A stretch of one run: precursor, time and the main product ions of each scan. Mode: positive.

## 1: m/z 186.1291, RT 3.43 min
dominant, over 20%: 169.1054; 167.0978; 164.1141; 163.1548; 163.1112; 161.9651; 157.1221; 145.9549; 145.1521; 145.1082; 143.9934; 142.0807; 128.9254; 127.0911

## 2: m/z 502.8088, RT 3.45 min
dominant, over 20%: 502.8065; 501.2592; 494.8237; 283.1779; 265.1745; 243.1529; 222.1446; 221.1403; 193.0530; 178.1173; 177.1130; 149.0687; 133.0880; 102.0670; 90.0621; 89.0620; 87.0457 | intermediate, 5 to 20%: 309.6899; 274.1850; 231.0861; 210.1108; 103.0772

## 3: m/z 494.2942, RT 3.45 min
dominant, over 20%: 221.1423; 177.1143; 133.0860; 89.0619 | intermediate, 5 to 20%: 492.2814; 488.9352; 476.2142; 475.2205; 469.7090; 457.2063; 356.0440; 355.2430; 325.1286; 311.0852; 281.1063; 193.0480; 191.0994; 183.0946; 175.0981; 160.1011; 132.0755; 117.0925

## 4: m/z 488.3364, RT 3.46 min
dominant, over 20%: 488.3411; 481.2865; 442.2707; 437.2320; 433.2297; 214.0758; 193.0559; 189.1129; 133.0847; 103.0828; 103.0398; 99.0809; 89.0594 | intermediate, 5 to 20%: 486.3254; 473.2912; 447.1286; 447.0272; 405.1951; 387.2191; 311.0519; 195.1415; 194.0482

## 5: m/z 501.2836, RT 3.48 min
dominant, over 20%: 297.1696 | intermediate, 5 to 20%: 485.3059; 444.0256; 298.1702; 295.1505; 228.1192; 221.1404; 147.0644; 124.0800; 103.0378; 80.0548 | minor, up to 5%: 402.1349; 299.1842; 297.1187; 275.1312; 228.1494; 147.1032; 113.0576; 104.0458

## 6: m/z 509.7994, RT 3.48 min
dominant, over 20%: 508.2833; 507.2769; 502.8022; 498.7560; 453.1670; 411.2121; 397.2345; 353.2154; 331.1399; 309.9763; 243.1495; 222.1406; 199.1410; 194.0441; 177.1209; 157.0870; 133.0879; 114.0603; 103.0408; 101.0632; 89.0573; 87.0444

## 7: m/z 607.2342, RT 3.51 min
dominant, over 20%: 333.0636; 297.1673 | intermediate, 5 to 20%: 604.2830; 335.1371; 334.0675; 331.1347; 331.1115; 329.1019; 298.1711

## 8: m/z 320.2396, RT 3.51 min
dominant, over 20%: 320.2422; 303.2260; 298.1465; 285.1455; 275.1737; 272.1779; 245.0320; 240.1652; 239.1682; 228.1577; 222.1604; 219.1012; 155.1088; 137.0963 | intermediate, 5 to 20%: 318.2135; 303.1245; 302.3732; 258.1776; 245.1211

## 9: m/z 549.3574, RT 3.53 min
dominant, over 20%: 547.3532; 546.3483; 533.2341; 529.3152; 512.2914; 493.2945; 274.1849; 239.1671; 237.0733; 236.1248; 221.1397; 201.0811; 194.0438; 193.0764; 193.0515; 178.1173; 177.1117; 133.0883; 131.0717; 113.0606; 103.0375; 89.0606

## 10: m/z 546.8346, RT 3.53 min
dominant, over 20%: 193.0517; 178.1093; 177.1103; 133.0854; 103.0390; 89.0608 | intermediate, 5 to 20%: 545.3220; 538.3186; 384.2410; 368.1991; 320.0570; 298.1649; 274.1755; 265.1635; 259.0862; 254.1458; 243.1615; 228.1155; 188.1021; 184.0424; 147.0664; 95.0550

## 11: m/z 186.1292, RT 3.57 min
dominant, over 20%: 186.1309; 163.1136; 145.1007; 127.0940; 75.0271 | intermediate, 5 to 20%: 181.1257; 167.1149; 164.1209; 162.9904; 145.9276; 145.1418; 145.1214; 125.0830; 99.0687 | minor, up to 5%: 145.9631

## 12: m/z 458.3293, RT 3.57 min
dominant, over 20%: 458.3329; 456.3191; 442.3039; 441.3128; 311.0629; 229.1336; 211.1272; 205.1430; 194.0506; 191.1259; 161.1199; 147.1008; 103.0787 | intermediate, 5 to 20%: 441.3606; 421.9923; 359.2015; 299.0984; 281.1977; 207.1434; 199.9125; 158.0626; 115.0775

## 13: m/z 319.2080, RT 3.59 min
dominant, over 20%: 319.2098; 283.1910; 265.1820; 254.1241; 247.1672; 223.1680; 219.1748; 196.0611; 149.0936; 149.0611; 145.1080; 139.1175; 131.0875; 122.1057; 111.0821 | intermediate, 5 to 20%: 295.9203; 279.2204; 267.0104; 245.2249; 163.0750; 133.0154; 129.0697

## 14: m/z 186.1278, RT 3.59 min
dominant, over 20%: 186.1293; 163.1353; 163.1151; 149.1021; 145.1052 | intermediate, 5 to 20%: 142.0897; 126.9918; 101.9654 | minor, up to 5%: 164.9399; 102.8664

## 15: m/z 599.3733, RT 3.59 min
dominant, over 20%: 599.3820; 593.8587; 593.3607; 590.8708; 221.1329; 177.1103; 133.0879; 89.0613 | intermediate, 5 to 20%: 596.3287; 591.8700; 591.4260; 582.8422; 533.0182; 500.9970; 375.2232; 331.7267; 329.0038; 256.1684; 228.1142; 147.0991; 87.0489; 81.0318

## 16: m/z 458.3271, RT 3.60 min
dominant, over 20%: 456.3171; 442.3119; 441.3051; 355.0187; 228.1189; 219.1583; 161.1627; 147.1037; 103.0791 | intermediate, 5 to 20%: 441.2620; 397.2882; 393.1873; 380.2392; 379.9802; 352.1513; 307.1933; 281.1999; 277.2150; 256.1665; 215.1814; 166.0967; 161.1320

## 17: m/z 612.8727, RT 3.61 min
dominant, over 20%: 612.8730; 611.3218; 389.1782; 353.2121; 309.1969; 199.1221; 178.1152; 177.1133; 175.0948; 133.0853; 102.0679; 89.0622 | intermediate, 5 to 20%: 604.3672; 395.2330; 311.1144; 283.1863; 228.0125; 207.1264; 159.1112; 155.0974; 130.0809; 129.0961

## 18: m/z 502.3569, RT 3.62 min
dominant, over 20%: 502.3573; 486.3344; 485.3333; 317.7054; 298.1669; 297.1662; 295.1509; 228.1232; 219.1626; 208.0906; 191.1273; 147.1022 | intermediate, 5 to 20%: 500.3364; 485.2410; 409.2878; 327.2061; 177.0939; 165.0918; 134.0864; 129.0549; 113.0628; 97.0640

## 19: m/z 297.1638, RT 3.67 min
dominant, over 20%: 295.1506; 279.1503; 257.2499; 252.0727; 251.1631; 239.1695; 205.0773; 127.1518; 115.0755 | intermediate, 5 to 20%: 202.0768

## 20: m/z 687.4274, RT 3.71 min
dominant, over 20%: 687.4227; 685.3892; 679.9235; 393.7138; 324.0558; 317.7085; 221.1475; 203.1173; 181.0605; 133.0866 | intermediate, 5 to 20%: 685.8822; 570.3522; 523.9782; 456.2552; 434.1935; 418.1815; 415.2615; 413.1342; 392.7383; 339.7088; 298.1676; 287.1656

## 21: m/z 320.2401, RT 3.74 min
dominant, over 20%: 320.2426; 301.1386; 283.1857; 276.1739; 275.1866; 257.1696; 239.1609; 222.1558; 221.1521; 201.1255; 194.1606; 193.1585; 191.1785; 179.0863; 171.0975; 157.0737; 145.0379; 137.0552; 133.0885; 117.0688; 109.0657; 105.0729

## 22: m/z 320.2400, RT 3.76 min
dominant, over 20%: 301.1397; 287.1881; 285.1981; 285.1516; 278.1268; 271.1558; 267.1978; 265.1787; 264.0871; 257.1711; 241.1225; 240.1566; 239.1673; 221.2615; 221.1455; 208.9922; 203.1184; 190.1161; 169.0175; 113.0964; 112.0442; 109.0782

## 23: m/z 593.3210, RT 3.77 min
dominant, over 20%: 591.4269; 591.4058; 591.2209; 590.4091; 577.3210; 574.3913; 550.3440; 550.1211; 542.6360; 480.7383; 478.2381; 423.3000; 395.8663; 381.2411; 319.1550; 301.1803; 280.1564; 249.1273; 193.0535; 163.0710; 133.0840; 87.0605

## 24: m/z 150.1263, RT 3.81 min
dominant, over 20%: 150.1300; 91.0561 | intermediate, 5 to 20%: 119.0845 | minor, up to 5%: 109.9983

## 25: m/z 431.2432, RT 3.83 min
dominant, over 20%: 228.1230 | intermediate, 5 to 20%: 429.2676; 425.2049; 423.7318; 413.3044; 412.1864; 397.1654; 350.9940; 318.2128; 293.2158; 268.0527; 241.1047; 237.0771; 226.1118; 195.0554; 193.0450; 193.0287; 185.0754; 147.1006; 114.9483; 101.0622; 89.0610

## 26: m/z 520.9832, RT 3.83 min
dominant, over 20%: 487.3168; 309.1953; 276.7734; 275.8798; 266.1679; 259.1308; 228.1248; 221.1396; 207.1585; 199.1254; 193.1274; 177.1124; 155.0967; 147.0765; 135.0966; 133.0874; 131.0928; 89.0607 | intermediate, 5 to 20%: 512.3203; 483.2553; 307.2589; 108.0744

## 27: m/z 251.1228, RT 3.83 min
dominant, over 20%: 251.1231; 207.1350; 197.1576; 175.1413; 137.0981; 104.1069 | intermediate, 5 to 20%: 249.1675; 206.1356; 201.1513; 193.1222; 161.1315

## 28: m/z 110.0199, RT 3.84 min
dominant, over 20%: 98.5149; 89.5071; 81.0719

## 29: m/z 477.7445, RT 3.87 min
dominant, over 20%: 467.7636; 328.1483; 262.1085; 237.0744; 195.0515; 194.0512; 193.0494; 133.0858 | intermediate, 5 to 20%: 469.2278; 467.4775; 460.7331; 438.7278; 413.1680; 294.1085; 292.2030; 284.1318; 267.1630; 237.0378; 213.0628; 138.0408; 89.0810; 89.0605

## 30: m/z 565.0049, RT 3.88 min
dominant, over 20%: 199.1257; 177.1127; 133.0872; 89.0605 | intermediate, 5 to 20%: 558.6386; 557.6649; 465.2666; 454.9315; 351.2072; 318.2036; 282.1909; 281.0497; 265.1654; 221.1370; 219.1271; 155.0988; 135.1013; 134.0894; 124.0807; 115.0738; 103.0388; 80.0541

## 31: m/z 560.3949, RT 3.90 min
dominant, over 20%: 560.3981; 557.2914; 544.3945; 543.3665; 239.1417; 178.1154; 177.1153; 147.0664; 133.0861 | intermediate, 5 to 20%: 544.2722; 539.0175; 339.2018; 316.1375; 267.1851; 265.1692; 261.1627; 246.0845; 221.1405; 161.1228; 149.0321; 147.1045; 109.1012

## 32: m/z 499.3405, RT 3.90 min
dominant, over 20%: 237.0770; 193.0504 | intermediate, 5 to 20%: 497.7685; 497.2816; 494.2601; 491.7467; 489.2668; 414.1938; 262.1137; 237.1684 | minor, up to 5%: 369.7015; 300.1820; 271.1191; 263.1871; 263.1621; 247.0538; 243.1464; 232.1312; 195.0573; 187.1344; 177.1068; 103.0779

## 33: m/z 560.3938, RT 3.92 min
dominant, over 20%: 553.2957; 544.3762; 543.3707; 514.8094; 497.1205; 474.1983; 388.0373; 322.1079; 285.2083; 255.1001; 253.1428; 251.2835; 233.0721; 221.1319; 212.0376; 177.1075; 166.0909; 145.0962; 134.0950; 133.0847; 101.0573; 89.0539

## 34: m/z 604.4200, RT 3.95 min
dominant, over 20%: 604.4246; 587.4016; 89.0619 | intermediate, 5 to 20%: 602.4094; 574.4166; 525.3370; 459.8278; 426.2798; 409.2636; 390.7290; 365.2552; 365.0656; 350.1713; 267.1798; 193.0514; 191.1322; 162.0664; 147.0989; 117.0934; 103.0755; 103.0387; 87.0524

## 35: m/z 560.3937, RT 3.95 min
dominant, over 20%: 558.7617; 553.5399; 543.3705; 543.3030; 525.9715; 333.1615; 321.2346; 315.0967; 303.1891; 294.1898; 283.0372; 278.1765; 249.1729; 243.1535; 229.1944; 228.1211; 219.1658; 210.1129; 196.0299; 144.0872; 103.0766; 101.0607

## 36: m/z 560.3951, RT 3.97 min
dominant, over 20%: 560.4000; 558.8375; 558.3698; 549.2936; 526.1019; 511.5173; 445.0994; 398.1903; 308.1517; 305.1126; 263.1055; 232.1137; 221.1359; 196.1271; 194.0557; 193.0503; 183.1438; 175.0964; 161.1216; 133.0901; 113.0646; 87.0476

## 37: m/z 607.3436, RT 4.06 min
dominant, over 20%: 607.3511; 605.2941; 598.8397; 450.2659; 327.1432; 325.6729; 325.1479; 304.1718; 299.0926; 281.0940; 237.0769; 219.1180; 193.0492; 177.1159; 168.1083; 133.0893; 89.0604 | intermediate, 5 to 20%: 491.3415; 279.1760; 255.1175; 243.1486; 184.9890

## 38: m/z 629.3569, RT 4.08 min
dominant, over 20%: 325.1371; 237.0714; 194.0648; 193.0477 | intermediate, 5 to 20%: 627.3157; 623.8414; 611.8291; 595.2176; 592.8387; 569.3662; 536.1658; 496.2579; 431.2816; 400.1934; 349.1747; 328.0049; 326.1843; 258.0573; 220.0980; 134.0749; 133.0909; 103.0401

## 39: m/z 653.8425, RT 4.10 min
dominant, over 20%: 651.3820; 618.2152; 325.1250; 265.1672; 237.0773; 221.1331; 194.0500; 193.0493; 177.1001; 133.0860 | intermediate, 5 to 20%: 648.3821; 645.3398; 614.7670; 613.1359; 609.2852; 584.3029; 570.8084; 570.3319; 539.2927; 497.2841; 352.1888; 281.1060

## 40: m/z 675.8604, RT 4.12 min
dominant, over 20%: 675.8641; 281.0979; 237.0899; 237.0705; 193.0489; 133.0848; 89.0578 | intermediate, 5 to 20%: 673.8858; 673.3147; 598.1326; 571.1685; 541.2159; 526.2769; 420.1307; 416.3034; 325.1149; 295.0571; 282.1022; 198.0853; 191.1289; 177.1398; 113.0606

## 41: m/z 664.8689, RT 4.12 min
dominant, over 20%: 625.3029; 622.0196; 607.3734; 568.8240; 561.8853; 459.2186; 398.0010; 369.1660; 317.0019; 303.0844; 291.9475; 281.1128; 278.1971; 237.0755; 228.1188; 210.8582; 194.0572; 193.0478; 178.0566; 148.1053; 107.0849; 103.0353

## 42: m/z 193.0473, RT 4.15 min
dominant, over 20%: 181.0824; 152.9568; 150.9292; 150.0271; 149.0230; 149.0016; 135.0435

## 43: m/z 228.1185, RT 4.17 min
dominant, over 20%: 204.9813; 198.1298

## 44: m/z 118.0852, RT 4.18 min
dominant, over 20%: 118.0876; 118.0695

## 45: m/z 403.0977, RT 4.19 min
dominant, over 20%: 385.0917; 237.0784; 193.0517 | intermediate, 5 to 20%: 401.2167; 386.0946; 360.0865; 359.0742; 342.0650; 341.0580; 270.2408; 245.1353; 213.1820; 194.0543; 185.1203; 170.0274 | minor, up to 5%: 387.2257; 386.1519; 329.0000; 249.0332; 175.0400; 165.1257

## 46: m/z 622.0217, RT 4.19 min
dominant, over 20%: 622.0279 | intermediate, 5 to 20%: 558.0178; 540.0118; 477.9966; 393.9705; 289.9473; 267.9470; 133.0871 | minor, up to 5%: 618.4296; 604.4358; 601.4152; 475.9892; 466.9514; 413.9933; 329.9677; 316.7005; 292.9294; 291.9083; 281.1487; 275.9384; 265.9484; 103.0370

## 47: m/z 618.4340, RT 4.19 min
dominant, over 20%: 610.3895; 609.4180; 601.4187; 577.0183; 449.4980; 415.9842; 393.9702; 379.2845; 319.0914; 276.1483; 266.9884; 263.1842; 248.9205; 245.9360; 232.1304; 228.1260; 207.1035; 193.0496; 172.1050; 163.1399; 133.1224; 133.0865

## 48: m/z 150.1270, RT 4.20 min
dominant, over 20%: 150.1307; 91.0562 | intermediate, 5 to 20%: 131.9311; 119.0907

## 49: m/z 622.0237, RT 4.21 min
dominant, over 20%: 622.0293 | intermediate, 5 to 20%: 618.4394; 558.0236; 540.0078; 413.9973; 331.9565; 133.0854 | minor, up to 5%: 619.4459; 615.6106; 540.2150; 497.3035; 477.9959; 395.9664; 373.2064; 331.2101; 329.9570; 324.1844; 323.1845; 290.9266; 268.1821; 227.9260; 226.9200

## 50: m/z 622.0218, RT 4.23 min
dominant, over 20%: 622.0294 | intermediate, 5 to 20%: 292.9207; 289.9402; 133.0900 | minor, up to 5%: 620.3272; 619.4393; 558.0256; 540.0114; 477.9826; 455.9927; 415.9805; 393.9746; 359.2024; 325.2008; 314.1810; 309.9472; 256.1158; 219.1557; 186.9663; 125.0393; 117.0930; 103.0763

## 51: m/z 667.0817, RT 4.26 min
dominant, over 20%: 663.4642; 650.2554; 622.0280; 595.8260; 345.2302; 193.0608 | intermediate, 5 to 20%: 665.3957; 663.5520; 623.0607; 610.9561; 424.0460; 411.9767; 377.1870; 371.1907; 370.1694; 292.9939; 288.9313; 271.1354; 195.0620; 157.0993; 133.0920; 113.0608

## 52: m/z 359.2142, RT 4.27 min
dominant, over 20%: 357.2407; 357.1347; 341.2823; 341.2223; 323.2010; 319.2493; 319.2201; 313.1832; 299.1562; 277.1915; 274.2275; 273.2231; 260.1757; 247.1733; 218.1717; 204.1790; 203.1815; 189.0076; 175.1509; 105.0370 | intermediate, 5 to 20%: 322.2114; 318.2090

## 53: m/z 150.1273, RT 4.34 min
dominant, over 20%: 150.1259; 91.0552

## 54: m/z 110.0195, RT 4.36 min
dominant, over 20%: 110.0211 | intermediate, 5 to 20%: 99.0148; 78.0021

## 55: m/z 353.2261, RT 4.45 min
dominant, over 20%: 353.2270; 335.2257; 289.2169; 243.2096 | intermediate, 5 to 20%: 333.1947; 317.2090; 301.2084; 290.2202; 289.1806; 288.2151; 273.2177; 272.2100; 271.1980; 243.1383; 231.2015; 219.1501; 198.8748; 175.1110; 156.9978; 145.0990; 121.1133; 95.0880

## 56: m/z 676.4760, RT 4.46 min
dominant, over 20%: 676.4818; 257.1020; 133.0849; 87.0467 | intermediate, 5 to 20%: 671.9525; 659.4607; 633.8176; 619.3742; 493.9462; 413.1766; 412.1167; 356.9081; 356.1921; 342.2762; 335.1919; 237.0844; 220.1689; 179.1250; 177.1099; 148.1158; 103.0745; 89.0643

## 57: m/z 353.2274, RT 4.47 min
dominant, over 20%: 353.2265; 336.2205; 335.2261; 290.2136; 289.2173; 271.2057; 243.2129 | intermediate, 5 to 20%: 333.1989; 332.0141; 306.1985; 297.1807; 291.1903; 287.1965; 249.1112; 243.1723; 227.9561; 208.1424; 201.1298; 131.0962; 124.0710; 121.0989; 110.1075

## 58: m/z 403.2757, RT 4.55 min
dominant, over 20%: 403.2711; 388.3113; 318.1676; 310.1629; 271.2407; 270.2456; 249.0021; 227.2214; 226.2169 | intermediate, 5 to 20%: 401.1947; 388.4589; 386.0404; 345.1981; 339.2361; 331.1943; 270.2876; 256.9377; 239.0925; 237.1533; 233.1472; 228.8931; 132.0728

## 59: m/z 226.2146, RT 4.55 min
dominant, over 20%: 226.2141; 183.9842; 115.0764 | intermediate, 5 to 20%: 210.1565; 197.1896 | minor, up to 5%: 183.9654

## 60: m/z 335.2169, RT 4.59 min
dominant, over 20%: 335.2198; 271.2090 | intermediate, 5 to 20%: 333.2849; 333.1979; 317.2236; 315.2029; 315.1217; 309.9080; 300.2039; 281.2199; 273.1917; 273.1205; 254.2020; 243.1270; 237.0349; 233.1255; 226.1669; 198.1037; 185.0078; 172.1213; 163.1131; 148.0965

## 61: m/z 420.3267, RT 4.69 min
dominant, over 20%: 420.3308; 418.2280; 418.1586; 359.2114; 334.2103; 252.1523; 133.0827 | intermediate, 5 to 20%: 414.1982; 403.3151; 387.1364; 359.2678; 321.1329; 314.2710; 311.0769; 281.1775; 234.9305; 191.1247; 191.1058; 190.1022; 134.0683; 117.0945; 117.0529

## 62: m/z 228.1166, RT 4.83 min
dominant, over 20%: 211.1353; 209.1562; 194.1149; 145.9281 | intermediate, 5 to 20%: 148.1506

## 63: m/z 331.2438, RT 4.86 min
dominant, over 20%: 329.1168; 314.2358; 313.2418; 296.2338; 295.2210; 295.1818; 287.1973; 279.1789; 277.2218; 239.1798; 232.2082; 227.1813; 219.1639; 219.1038; 217.1204; 213.0557; 203.1119; 201.1686; 183.1381; 165.1383; 140.1126; 114.1072

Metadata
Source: Homo sapiens
Acquired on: maXis
Preparation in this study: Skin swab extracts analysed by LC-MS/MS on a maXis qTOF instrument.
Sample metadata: material: skin swab extract
Title: skin swabs
Accession: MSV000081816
